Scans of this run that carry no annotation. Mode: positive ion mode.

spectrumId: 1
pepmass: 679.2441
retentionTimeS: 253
moz: [133.0846, 337.1031, 338.1070, 351.2154, 363.1755, 365.1343, 365.1914, 366.1381, 367.1405, 367.2136]
ab: [6, 59, 10, 7, 8, 100, 15, 22, 4, 4]

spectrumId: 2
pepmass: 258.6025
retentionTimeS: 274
moz: [105.0332, 106.0367, 160.9917, 163.0745, 164.0776, 179.0016, 197.0108, 215.0218]
ab: [100, 12, 5, 37, 7, 11, 15, 23]

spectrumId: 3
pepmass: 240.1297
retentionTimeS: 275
moz: [95.0493, 105.0334, 106.0370, 163.0742]
ab: [5, 100, 11, 22]

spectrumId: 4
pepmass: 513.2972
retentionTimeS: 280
moz: [133.1010, 144.1013, 195.1355, 261.1086, 269.1056, 277.2135, 287.1154, 351.1850, 369.1927, 370.1968, 387.2044, 388.2058, 511.2531, 513.2972]
ab: [4, 4, 5, 7, 6, 7, 11, 14, 46, 7, 100, 19, 6, 20]

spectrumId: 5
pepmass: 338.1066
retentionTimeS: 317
moz: [105.0329, 109.1007, 121.1027, 135.0806, 135.1156, 149.0587, 149.0980, 209.0725, 261.0972, 263.0766, 285.0606, 336.1807, 338.1050]
ab: [52, 29, 22, 24, 22, 22, 23, 24, 22, 26, 20, 54, 100]

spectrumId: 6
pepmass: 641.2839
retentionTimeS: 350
moz: [125.0953, 227.1278, 245.0681, 263.0782, 301.0924, 335.2174, 337.1035, 415.1620, 453.1786, 454.1799, 471.1893, 472.1931, 639.3404, 641.2826]
ab: [8, 58, 8, 23, 9, 15, 10, 13, 87, 21, 42, 8, 7, 100]

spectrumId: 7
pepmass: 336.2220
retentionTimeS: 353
moz: [81.0703, 105.0330, 121.0999, 149.0598, 149.0964, 179.0005, 197.0094, 215.0200, 229.0728, 259.0849, 259.1714, 276.2330, 294.2403, 336.2223]
ab: [30, 33, 25, 38, 33, 33, 25, 44, 33, 30, 31, 27, 66, 100]

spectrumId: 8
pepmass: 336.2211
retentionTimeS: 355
moz: [93.0712, 105.0324, 107.0866, 121.0668, 123.1195, 149.0584, 151.0740, 151.1129, 179.0032, 260.0834, 294.2463, 295.2403, 296.2536, 336.2247]
ab: [42, 81, 36, 26, 32, 65, 36, 30, 35, 26, 37, 30, 34, 100]

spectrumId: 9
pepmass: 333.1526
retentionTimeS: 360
moz: [105.0334, 149.0591, 150.0626, 197.0116, 215.0218]
ab: [33, 100, 11, 5, 7]

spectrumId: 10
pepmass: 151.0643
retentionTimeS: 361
moz: [77.0392, 95.0491, 96.0522, 105.0349, 106.0377, 149.0592]
ab: [27, 32, 4, 100, 16, 19]

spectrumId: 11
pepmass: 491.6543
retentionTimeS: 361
moz: [105.0334, 149.0591, 150.0625, 179.0006, 197.0112, 215.0214, 267.0528, 285.0633, 334.0955, 335.0981, 371.0788, 389.0885, 475.1050, 476.1088]
ab: [39, 62, 6, 4, 6, 10, 6, 9, 100, 12, 12, 9, 29, 8]

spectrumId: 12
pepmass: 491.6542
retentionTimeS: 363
moz: [105.0333, 149.0592, 150.0625, 197.0117, 215.0216, 267.0529, 285.0633, 334.0953, 335.0979, 371.0790, 389.0891, 475.1053, 476.1076]
ab: [40, 60, 6, 7, 10, 6, 9, 100, 12, 12, 9, 30, 8]

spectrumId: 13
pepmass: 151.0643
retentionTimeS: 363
moz: [77.0392, 95.0491, 96.0524, 105.0349, 106.0377, 149.0592]
ab: [25, 34, 4, 100, 17, 19]

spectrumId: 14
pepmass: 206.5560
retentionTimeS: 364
moz: [56.9676, 77.0392, 95.0491, 105.0340, 106.0360, 116.9990, 150.9823, 160.9904, 179.0007, 197.0113]
ab: [7, 15, 19, 100, 8, 5, 9, 19, 34, 65]

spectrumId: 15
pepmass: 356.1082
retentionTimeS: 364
moz: [105.0333, 119.0488, 149.0591, 150.0627, 197.0112, 215.0233, 285.0644, 311.0775]
ab: [47, 26, 100, 5, 8, 11, 4, 5]

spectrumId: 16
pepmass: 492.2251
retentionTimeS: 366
moz: [105.0331, 149.0589, 184.0733, 215.0213, 285.0637, 326.1609, 334.0953, 335.0968, 355.2155, 371.0788, 373.2252, 389.0884, 475.1045, 476.1069]
ab: [43, 73, 13, 9, 8, 7, 100, 12, 12, 11, 17, 9, 26, 8]

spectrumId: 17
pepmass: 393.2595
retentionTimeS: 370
moz: [85.0284, 96.0468, 99.0421, 107.0824, 125.0954, 149.0581, 151.1117, 227.1267, 245.0686, 263.0827, 309.1769, 391.1465, 391.2397, 393.2595]
ab: [8, 7, 5, 7, 10, 8, 11, 8, 12, 7, 7, 6, 10, 100]

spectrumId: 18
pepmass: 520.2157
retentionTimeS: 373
moz: [105.0337, 149.0592, 150.0626, 184.0726, 193.0861, 337.1266, 373.2227, 517.3121]
ab: [8, 100, 11, 47, 8, 5, 6, 7]

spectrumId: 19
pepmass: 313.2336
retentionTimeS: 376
moz: [105.0332, 149.0590, 150.0623, 293.2094, 313.2338]
ab: [36, 100, 6, 11, 8]

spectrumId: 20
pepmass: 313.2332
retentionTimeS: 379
moz: [105.0332, 149.0593, 150.0621, 293.2099, 313.2346]
ab: [39, 100, 5, 12, 20]

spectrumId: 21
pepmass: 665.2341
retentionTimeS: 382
moz: [337.1035, 338.1060, 351.1191, 352.1230]
ab: [73, 13, 100, 20]

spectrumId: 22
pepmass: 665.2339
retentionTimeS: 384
moz: [337.1026, 338.1075, 351.1195, 352.1228, 353.1228, 371.2105, 663.4269]
ab: [77, 15, 100, 23, 4, 6, 12]

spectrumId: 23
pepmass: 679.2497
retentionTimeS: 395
moz: [335.1879, 337.1036, 338.1066, 353.1989, 365.1349, 366.1384]
ab: [6, 100, 20, 5, 61, 14]

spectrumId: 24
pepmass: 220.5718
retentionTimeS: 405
moz: [77.0392, 95.0486, 105.0330, 106.0381, 150.9849, 160.9905, 168.9927, 179.0010, 180.0059, 197.0101, 215.0218, 216.0256]
ab: [8, 16, 100, 10, 19, 20, 9, 28, 5, 49, 92, 9]

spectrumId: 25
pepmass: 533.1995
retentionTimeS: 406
moz: [105.0332, 149.0589, 163.0748, 164.0778, 215.0215, 301.1084, 362.1266, 381.0983, 399.1099, 400.1122, 503.1361, 504.1397, 521.1462, 522.1512]
ab: [93, 10, 100, 12, 12, 26, 66, 13, 49, 10, 70, 23, 25, 9]

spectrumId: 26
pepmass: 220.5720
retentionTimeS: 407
moz: [77.0391, 95.0486, 105.0336, 106.0380, 117.0001, 150.9839, 160.9906, 168.9922, 179.0002, 197.0107, 198.0155, 215.0210, 216.0249]
ab: [16, 16, 100, 13, 5, 18, 17, 6, 42, 56, 4, 93, 6]

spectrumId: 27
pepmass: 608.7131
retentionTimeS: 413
moz: [89.0601, 121.0650, 133.0858, 144.0769, 147.0793, 166.0905, 177.1124, 247.2045, 291.2304, 317.2069, 407.2018, 451.2291, 605.4209, 606.4270]
ab: [31, 18, 57, 25, 13, 18, 27, 34, 15, 45, 21, 22, 100, 58]

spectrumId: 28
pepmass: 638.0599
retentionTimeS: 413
moz: [89.0599, 133.0857, 166.0891, 177.1114, 247.2050, 291.2317, 319.1940, 337.1031, 337.2042, 338.2073, 355.2144, 356.2178, 373.2256, 451.2267]
ab: [14, 18, 7, 13, 12, 8, 14, 7, 100, 20, 40, 8, 9, 8]

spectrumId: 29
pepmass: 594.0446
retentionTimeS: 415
moz: [89.0615, 121.0668, 124.0833, 133.0875, 144.0799, 149.0988, 165.0927, 166.0926, 177.1144, 247.2086, 291.2357, 407.2078, 451.2368, 495.2597]
ab: [65, 60, 26, 100, 40, 19, 24, 26, 57, 53, 31, 42, 37, 26]

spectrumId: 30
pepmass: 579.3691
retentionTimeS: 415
moz: [89.0613, 121.0667, 133.0880, 144.0791, 147.0820, 165.0932, 166.0933, 177.1150, 247.2091, 291.2360, 407.2108, 451.2365, 495.2631, 577.3413]
ab: [84, 54, 100, 33, 23, 24, 20, 61, 55, 36, 41, 50, 25, 32]

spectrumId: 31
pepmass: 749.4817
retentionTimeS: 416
moz: [89.0631, 121.0689, 133.0900, 144.0817, 166.0958, 177.1176, 247.2137, 291.2408, 407.2156, 451.2447, 746.4647, 746.9717, 747.4819, 749.4742]
ab: [8, 3, 13, 5, 4, 7, 8, 8, 3, 3, 7, 6, 4, 100]

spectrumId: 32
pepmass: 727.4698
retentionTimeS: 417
moz: [89.0633, 121.0684, 133.0903, 144.0812, 166.0960, 177.1175, 247.2132, 291.2416, 407.2168, 451.2445, 724.4498, 724.9551, 725.4591, 727.4598]
ab: [7, 3, 13, 3, 3, 7, 8, 6, 3, 3, 8, 6, 4, 100]

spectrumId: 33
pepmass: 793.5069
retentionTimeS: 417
moz: [89.0630, 133.0901, 144.0817, 166.0956, 177.1180, 247.2131, 291.2407, 407.2169, 451.2422, 495.2707, 790.4937, 791.0007, 791.5235, 793.5011]
ab: [7, 13, 5, 5, 9, 9, 6, 4, 4, 3, 7, 8, 5, 100]

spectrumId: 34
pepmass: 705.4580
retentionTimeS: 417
moz: [89.0635, 121.0693, 133.0907, 144.0829, 166.0967, 177.1187, 247.2150, 291.2428, 365.1498, 451.2480, 702.4429, 702.9440, 703.4449, 705.4507]
ab: [7, 4, 13, 3, 3, 6, 7, 6, 6, 3, 8, 6, 3, 100]

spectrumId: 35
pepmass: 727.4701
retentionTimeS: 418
moz: [89.0636, 121.0690, 133.0910, 144.0827, 166.0970, 177.1190, 247.2147, 291.2432, 407.2195, 451.2476, 724.4553, 724.9590, 725.4606, 727.4647]
ab: [6, 3, 12, 4, 3, 6, 8, 6, 3, 4, 8, 7, 4, 100]

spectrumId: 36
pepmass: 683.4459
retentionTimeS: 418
moz: [89.0634, 121.0695, 124.0860, 133.0910, 144.0825, 165.0979, 177.1190, 247.2149, 291.2433, 451.2475, 680.4269, 680.9295, 681.4324, 683.4372]
ab: [7, 4, 2, 11, 3, 3, 6, 7, 5, 3, 10, 7, 4, 100]

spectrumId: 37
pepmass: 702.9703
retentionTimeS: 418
moz: [89.0637, 121.0693, 124.0855, 133.0910, 144.0828, 147.0859, 165.0964, 166.0968, 177.1188, 247.2153, 291.2427, 365.1503, 407.2193, 451.2476]
ab: [54, 28, 19, 100, 28, 19, 20, 26, 50, 64, 48, 21, 20, 24]

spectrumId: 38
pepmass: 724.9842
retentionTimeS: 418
moz: [89.0639, 121.0694, 124.0857, 133.0909, 144.0825, 147.0857, 165.0971, 166.0971, 177.1187, 247.2158, 291.2431, 407.2196, 451.2474, 495.2754]
ab: [48, 22, 14, 100, 26, 16, 19, 26, 51, 59, 50, 16, 18, 14]

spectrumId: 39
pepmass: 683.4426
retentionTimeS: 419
moz: [89.0637, 121.0697, 133.0909, 144.0829, 166.0969, 177.1194, 247.2151, 291.2432, 407.2191, 451.2487, 680.4276, 680.9312, 681.4327, 683.4375]
ab: [7, 3, 11, 3, 3, 5, 6, 4, 2, 3, 10, 7, 4, 100]

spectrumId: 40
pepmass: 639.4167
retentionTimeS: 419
moz: [89.0636, 121.0693, 133.0914, 144.0830, 165.0976, 166.0970, 177.1196, 247.2146, 291.2433, 451.2477, 636.4012, 636.9033, 637.4024, 639.4099]
ab: [6, 4, 10, 2, 2, 2, 5, 6, 4, 3, 12, 8, 4, 100]

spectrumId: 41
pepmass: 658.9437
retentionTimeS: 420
moz: [89.0636, 121.0696, 133.0911, 144.0832, 147.0860, 165.0972, 166.0972, 177.1193, 221.1477, 247.2157, 291.2434, 407.2209, 451.2478, 495.2774]
ab: [53, 31, 100, 28, 20, 18, 18, 53, 18, 67, 45, 19, 24, 16]

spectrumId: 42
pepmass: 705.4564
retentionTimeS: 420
moz: [89.0634, 121.0691, 133.0915, 144.0828, 166.0975, 177.1196, 247.2154, 291.2431, 365.1508, 407.2202, 702.4401, 702.9451, 703.4495, 705.4511]
ab: [6, 4, 11, 4, 3, 5, 7, 5, 7, 3, 9, 6, 3, 100]

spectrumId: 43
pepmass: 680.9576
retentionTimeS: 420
moz: [89.0641, 121.0695, 133.0909, 144.0824, 166.0967, 177.1197, 247.2147, 291.2430, 337.1179, 365.1504, 366.1552, 407.2203, 451.2475, 677.4721]
ab: [42, 31, 90, 30, 21, 37, 50, 40, 48, 100, 22, 19, 19, 25]

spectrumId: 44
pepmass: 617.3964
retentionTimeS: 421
moz: [89.0632, 121.0693, 133.0905, 144.0825, 177.1185, 247.2148, 291.2429, 319.2361, 320.2401, 540.0249, 614.3837, 614.8848, 615.3862, 617.3930]
ab: [5, 4, 7, 3, 3, 5, 3, 14, 2, 5, 12, 7, 4, 100]

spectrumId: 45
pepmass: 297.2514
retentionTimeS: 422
moz: [67.0578, 79.0581, 81.0732, 93.0735, 95.0888, 107.0883, 109.1045, 121.1049, 135.1213, 137.1364, 155.1480, 169.1275, 170.1308, 279.2409]
ab: [8, 7, 27, 13, 36, 11, 22, 7, 17, 6, 23, 100, 7, 7]

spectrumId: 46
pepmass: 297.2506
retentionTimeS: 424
moz: [67.0571, 81.0731, 93.0734, 95.0881, 107.0892, 109.1042, 121.1037, 135.1204, 155.1485, 169.1270, 169.1633, 183.1430, 184.1468, 251.2449]
ab: [7, 22, 11, 37, 9, 24, 7, 14, 12, 43, 42, 100, 13, 17]

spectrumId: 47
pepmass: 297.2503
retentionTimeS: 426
moz: [81.0730, 83.0887, 93.0726, 95.0885, 107.0887, 109.1043, 121.1043, 135.1204, 153.1315, 169.1263, 169.1633, 183.1428, 184.1463, 251.2431]
ab: [21, 8, 13, 41, 12, 23, 12, 16, 33, 10, 31, 100, 11, 21]

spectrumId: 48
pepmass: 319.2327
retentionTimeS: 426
moz: [95.0898, 105.0327, 109.1087, 131.0034, 149.0164, 149.0645, 151.1176, 165.0750, 174.0769, 255.0978, 273.1125, 303.1944, 304.1967, 319.2318]
ab: [5, 5, 7, 9, 12, 10, 5, 6, 5, 11, 11, 25, 5, 100]

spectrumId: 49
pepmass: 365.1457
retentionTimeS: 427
moz: [71.0877, 89.0623, 163.1193, 174.0754, 195.1266, 243.1012, 363.2530, 365.1461]
ab: [5, 11, 5, 8, 6, 5, 5, 100]

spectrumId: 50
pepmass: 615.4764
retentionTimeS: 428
moz: [319.2328, 320.2366]
ab: [100, 21]

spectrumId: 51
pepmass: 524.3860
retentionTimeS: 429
moz: [86.0994, 104.1100, 125.0037, 184.0784, 185.0817, 341.3147, 506.3744, 524.3861]
ab: [5, 25, 6, 100, 6, 6, 5, 20]

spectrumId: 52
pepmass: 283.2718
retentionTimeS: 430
moz: [69.0733, 81.0729, 83.0887, 93.0731, 95.0884, 97.0681, 97.1043, 107.0892, 109.1045, 121.1047, 135.1209, 139.1160, 149.1370, 163.1530]
ab: [45, 52, 79, 76, 73, 55, 63, 94, 54, 87, 100, 44, 72, 40]

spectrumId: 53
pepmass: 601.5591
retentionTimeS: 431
moz: [135.1210, 139.1160, 149.1373, 153.1319, 163.1533, 167.1480, 177.1694, 181.1644, 195.1802, 247.2495, 265.2606, 266.2639, 283.2719, 284.2754]
ab: [10, 12, 12, 13, 11, 12, 9, 10, 9, 43, 75, 16, 100, 20]

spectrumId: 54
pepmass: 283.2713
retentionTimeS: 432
moz: [69.0735, 81.0731, 83.0890, 93.0731, 95.0883, 97.0676, 97.1042, 107.0887, 109.1049, 111.0838, 121.1047, 135.1210, 149.1371, 163.1525]
ab: [45, 57, 72, 78, 71, 53, 60, 77, 38, 37, 100, 99, 63, 31]

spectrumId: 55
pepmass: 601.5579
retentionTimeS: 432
moz: [139.1155, 149.1367, 153.1320, 163.1528, 167.1482, 233.0849, 247.2494, 248.2524, 265.2604, 266.2636, 283.2716, 284.2746, 381.1063, 479.1818]
ab: [11, 12, 14, 12, 10, 19, 41, 10, 74, 15, 100, 21, 23, 11]

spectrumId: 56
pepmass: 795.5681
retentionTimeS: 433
moz: [89.0624, 133.0891, 792.6200, 793.5511, 795.5689]
ab: [1, 1, 1, 2, 100]

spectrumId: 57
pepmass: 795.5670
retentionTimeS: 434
moz: [89.0622, 133.0897, 793.5536, 795.5675]
ab: [1, 1, 1, 100]

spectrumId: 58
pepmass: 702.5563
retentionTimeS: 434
moz: [85.1040, 89.0626, 113.1359, 117.0939, 131.0746, 133.0895, 134.0936, 177.1171, 221.1444, 315.2985, 503.3202, 685.5298, 686.5297, 702.5582]
ab: [11, 50, 8, 7, 7, 100, 8, 54, 17, 7, 9, 31, 11, 50]

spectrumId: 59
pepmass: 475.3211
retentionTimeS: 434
moz: [89.0622, 133.0894, 177.1167, 472.3123, 472.8133, 473.3587, 475.3209]
ab: [8, 13, 6, 39, 28, 100, 84]

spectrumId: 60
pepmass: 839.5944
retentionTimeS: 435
moz: [89.0625, 133.0899, 177.1162, 835.6431, 836.6462, 837.5778, 839.5945]
ab: [1, 1, 1, 1, 1, 1, 100]

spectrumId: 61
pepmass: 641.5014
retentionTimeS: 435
moz: [71.0889, 85.1040, 89.0627, 99.1196, 111.1198, 117.0952, 127.1518, 133.0895, 134.0923, 177.1171, 221.1430, 315.3013, 459.2914, 639.4244]
ab: [5, 17, 55, 5, 5, 5, 5, 100, 8, 49, 10, 4, 5, 22]

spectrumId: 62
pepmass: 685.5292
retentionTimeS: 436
moz: [71.0885, 85.1043, 87.0475, 89.0624, 99.1201, 113.1346, 117.0952, 127.1519, 131.0747, 133.0896, 175.1012, 177.1168, 221.1439, 683.4534]
ab: [8, 10, 7, 47, 7, 7, 11, 7, 6, 100, 6, 50, 9, 8]

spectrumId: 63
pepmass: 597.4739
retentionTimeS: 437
moz: [71.0890, 85.1044, 89.0627, 99.1202, 111.1216, 117.0926, 127.1511, 133.0897, 134.0937, 177.1173, 221.1447, 233.0842, 415.2669, 595.3959]
ab: [8, 20, 70, 7, 5, 6, 5, 100, 8, 44, 8, 5, 6, 21]

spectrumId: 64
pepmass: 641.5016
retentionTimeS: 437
moz: [71.0873, 85.1042, 89.0628, 113.1366, 117.0953, 127.1518, 133.0895, 134.0936, 177.1172, 221.1445, 227.2449, 459.2944, 639.4260, 641.5043]
ab: [6, 11, 61, 7, 6, 6, 100, 6, 47, 12, 5, 6, 8, 5]

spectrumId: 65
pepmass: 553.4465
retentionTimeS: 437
moz: [71.0890, 85.1043, 87.0477, 89.0623, 111.1206, 113.1349, 117.0938, 133.0899, 134.0934, 177.1173, 221.1431, 333.1954, 371.2392, 551.3732]
ab: [8, 15, 5, 71, 5, 6, 6, 100, 6, 37, 6, 6, 9, 32]

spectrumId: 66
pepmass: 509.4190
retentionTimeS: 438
moz: [71.0878, 85.1049, 89.0625, 97.1041, 113.1348, 117.0944, 127.1504, 133.0895, 177.1169, 221.1447, 283.1808, 327.2102, 333.1963, 507.3429]
ab: [8, 25, 91, 7, 8, 5, 5, 100, 40, 9, 8, 8, 8, 85]

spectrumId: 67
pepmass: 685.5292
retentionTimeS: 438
moz: [85.1030, 87.0476, 89.0626, 99.1197, 113.1352, 117.0941, 127.1517, 131.0736, 133.0897, 134.0935, 177.1169, 178.1207, 183.2154, 221.1452]
ab: [13, 6, 51, 5, 5, 8, 6, 5, 100, 8, 44, 6, 5, 12]

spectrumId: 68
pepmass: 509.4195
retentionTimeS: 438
moz: [71.0883, 85.1038, 89.0627, 97.1031, 107.0728, 127.1520, 133.0898, 134.0934, 177.1172, 283.1839, 327.2100, 333.1974, 340.2287, 507.3427]
ab: [17, 28, 100, 6, 7, 6, 99, 7, 38, 7, 7, 12, 6, 48]

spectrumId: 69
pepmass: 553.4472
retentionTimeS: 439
moz: [85.1039, 89.0629, 111.1212, 113.1359, 117.0941, 133.0898, 134.0942, 177.1171, 221.1455, 318.2132, 333.1982, 340.2282, 371.2396, 551.3702]
ab: [19, 77, 5, 5, 6, 100, 6, 48, 8, 5, 6, 7, 8, 16]

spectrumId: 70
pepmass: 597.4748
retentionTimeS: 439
moz: [71.0892, 85.1040, 89.0628, 99.1196, 113.1361, 127.1504, 133.0896, 134.0926, 177.1170, 221.1424, 371.2390, 415.2664, 595.3985]
ab: [8, 13, 66, 4, 6, 4, 100, 6, 43, 7, 5, 6, 7]

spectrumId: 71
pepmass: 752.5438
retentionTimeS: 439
moz: [751.5403, 752.5437]
ab: [100, 39]

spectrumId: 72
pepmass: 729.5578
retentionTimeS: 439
moz: [71.0884, 85.1041, 87.0471, 89.0628, 99.1200, 117.0944, 127.1521, 131.0733, 133.0895, 134.0936, 177.1168, 183.2161, 221.1442, 315.2956]
ab: [5, 12, 7, 47, 5, 7, 9, 7, 100, 6, 45, 8, 10, 7]

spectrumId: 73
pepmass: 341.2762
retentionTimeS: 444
moz: [105.0365, 161.0694, 163.0319, 163.0801, 189.0465, 207.0585, 225.0718, 233.0769, 249.1253, 251.0883, 277.1035, 318.2136, 321.1308, 341.2767]
ab: [19, 2, 2, 17, 2, 8, 2, 5, 3, 12, 7, 4, 3, 100]

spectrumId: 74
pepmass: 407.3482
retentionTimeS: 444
moz: [85.1047, 89.0629, 133.0899, 161.0698, 177.1159, 189.0493, 207.0600, 233.0758, 251.0874, 252.1718, 277.1032, 321.1357, 384.2565, 384.7608]
ab: [20, 100, 74, 19, 17, 19, 57, 31, 63, 19, 58, 23, 56, 22]

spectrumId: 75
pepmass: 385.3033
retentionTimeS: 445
moz: [161.0696, 163.0296, 181.0422, 183.0842, 189.0483, 207.0607, 233.0763, 251.0865, 271.1384, 277.1026, 321.1323, 362.2401, 362.7449, 385.3034]
ab: [1, 1, 1, 1, 1, 2, 2, 3, 1, 3, 1, 2, 1, 100]

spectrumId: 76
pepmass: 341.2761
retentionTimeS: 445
moz: [105.0359, 161.0715, 163.0340, 163.0804, 181.0441, 189.0491, 207.0593, 233.0749, 251.0874, 277.1028, 298.2822, 318.2139, 321.1301, 341.2767]
ab: [31, 7, 9, 35, 8, 6, 18, 12, 22, 17, 7, 14, 8, 100]

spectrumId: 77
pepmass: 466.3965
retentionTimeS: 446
moz: [71.0888, 85.1049, 87.0471, 89.0625, 99.1198, 133.0899, 134.0928, 177.1175, 283.1847, 318.2154, 333.1996, 377.2273, 450.3751, 463.3184]
ab: [12, 21, 5, 100, 7, 88, 10, 31, 14, 11, 5, 5, 5, 5]

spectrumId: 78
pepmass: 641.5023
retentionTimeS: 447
moz: [71.0882, 85.1039, 89.0627, 99.1199, 113.1356, 117.0944, 127.1517, 133.0895, 134.0933, 177.1165, 183.2161, 221.1433, 325.2081, 340.2275]
ab: [8, 15, 71, 6, 6, 8, 8, 100, 7, 42, 15, 7, 8, 7]

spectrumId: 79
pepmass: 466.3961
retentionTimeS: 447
moz: [71.0891, 85.1038, 89.0629, 133.0898, 134.0929, 177.1178, 180.9941, 183.2136, 239.1534, 283.1822, 289.1734, 318.2162, 333.1959, 377.2248]
ab: [16, 19, 100, 99, 6, 42, 10, 8, 8, 20, 6, 9, 9, 8]

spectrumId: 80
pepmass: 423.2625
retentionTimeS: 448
moz: [134.9878, 152.9989, 162.9836, 180.9947, 181.9982, 199.0055, 237.0586]
ab: [11, 44, 34, 100, 4, 16, 5]

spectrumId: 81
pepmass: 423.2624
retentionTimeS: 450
moz: [134.9878, 152.9989, 162.9836, 180.9945, 181.9981, 199.0055]
ab: [12, 47, 36, 100, 4, 15]

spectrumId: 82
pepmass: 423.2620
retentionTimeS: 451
moz: [89.0628, 134.9878, 152.9988, 162.9833, 180.9943, 181.9977, 199.0053]
ab: [5, 11, 47, 35, 100, 4, 16]

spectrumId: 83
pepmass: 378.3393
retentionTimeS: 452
moz: [71.0881, 85.1043, 89.0622, 95.0883, 99.1186, 107.0742, 133.0896, 134.0922, 145.1049, 151.1001, 159.1203, 177.1173, 195.1277, 196.1318]
ab: [16, 25, 100, 8, 7, 8, 56, 7, 10, 16, 11, 8, 27, 7]

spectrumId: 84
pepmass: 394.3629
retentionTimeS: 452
moz: [71.0885, 85.1042, 89.0625, 127.1514, 133.0888, 134.0938, 145.1049, 151.1000, 159.1218, 177.1165, 195.1268, 196.1313, 230.1592, 377.3351]
ab: [19, 32, 100, 11, 73, 11, 18, 27, 13, 26, 85, 12, 12, 21]

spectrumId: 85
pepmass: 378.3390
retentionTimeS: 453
moz: [71.0892, 85.1034, 89.0622, 90.0666, 95.0888, 107.0730, 133.0895, 134.0923, 145.1049, 147.1187, 151.0991, 159.1202, 177.1171, 195.1267]
ab: [15, 21, 100, 7, 6, 10, 48, 5, 4, 5, 11, 8, 6, 19]

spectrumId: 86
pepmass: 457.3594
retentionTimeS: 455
moz: [119.0878, 135.1196, 189.1702, 207.1788, 208.1825, 215.1489, 229.1647, 230.1683, 233.1588, 247.1765, 399.3176, 437.3502, 455.3567, 457.3591]
ab: [1, 1, 3, 6, 1, 2, 4, 1, 3, 2, 2, 3, 5, 100]

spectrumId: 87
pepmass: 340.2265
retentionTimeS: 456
moz: [105.0364, 163.0318, 163.0795, 181.0435, 183.0855, 205.0938, 207.0586, 227.1065, 233.0760, 249.1255, 251.0845, 277.1046, 318.2175, 340.2287]
ab: [78, 17, 55, 13, 12, 11, 30, 14, 22, 17, 27, 30, 17, 100]

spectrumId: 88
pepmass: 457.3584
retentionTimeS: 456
moz: [135.1205, 189.1678, 207.1797, 208.1819, 215.1485, 229.1633, 230.1651, 233.1586, 247.1760, 399.3158, 437.3523, 438.3527, 455.3595, 457.3593]
ab: [2, 4, 11, 1, 2, 10, 2, 6, 3, 3, 6, 2, 5, 100]

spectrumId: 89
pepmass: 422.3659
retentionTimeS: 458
moz: [71.0882, 85.1039, 89.0620, 133.0889, 134.0929, 151.1004, 152.9961, 162.9827, 177.1161, 180.9939, 195.1268, 199.0039, 239.1558, 361.3183]
ab: [19, 24, 100, 72, 10, 6, 23, 17, 23, 45, 11, 7, 24, 5]

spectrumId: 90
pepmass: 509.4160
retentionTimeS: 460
moz: [71.0884, 85.1044, 89.0617, 105.0717, 113.1342, 117.0942, 133.0898, 134.0917, 149.0655, 155.0129, 177.1164, 183.2156, 283.1845, 507.3349]
ab: [8, 22, 100, 15, 10, 9, 90, 9, 10, 8, 31, 8, 9, 11]

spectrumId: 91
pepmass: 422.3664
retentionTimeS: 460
moz: [71.0890, 85.1028, 89.0626, 90.0658, 133.0888, 134.9862, 151.0995, 152.9979, 162.9831, 177.1172, 180.9931, 195.1274, 199.0030, 239.1546]
ab: [13, 14, 100, 14, 70, 7, 9, 27, 22, 15, 52, 12, 10, 23]

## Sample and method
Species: Homo sapiens
Mass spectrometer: maXis
Study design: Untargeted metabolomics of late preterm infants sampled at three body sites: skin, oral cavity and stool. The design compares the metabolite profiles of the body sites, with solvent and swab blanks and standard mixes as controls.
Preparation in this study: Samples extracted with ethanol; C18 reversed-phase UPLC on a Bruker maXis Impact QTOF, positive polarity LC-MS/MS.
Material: feces
Method: C18 RP-UPLC maXis Impact positive mode
Clinical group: healthy late preterm infant
Keywords: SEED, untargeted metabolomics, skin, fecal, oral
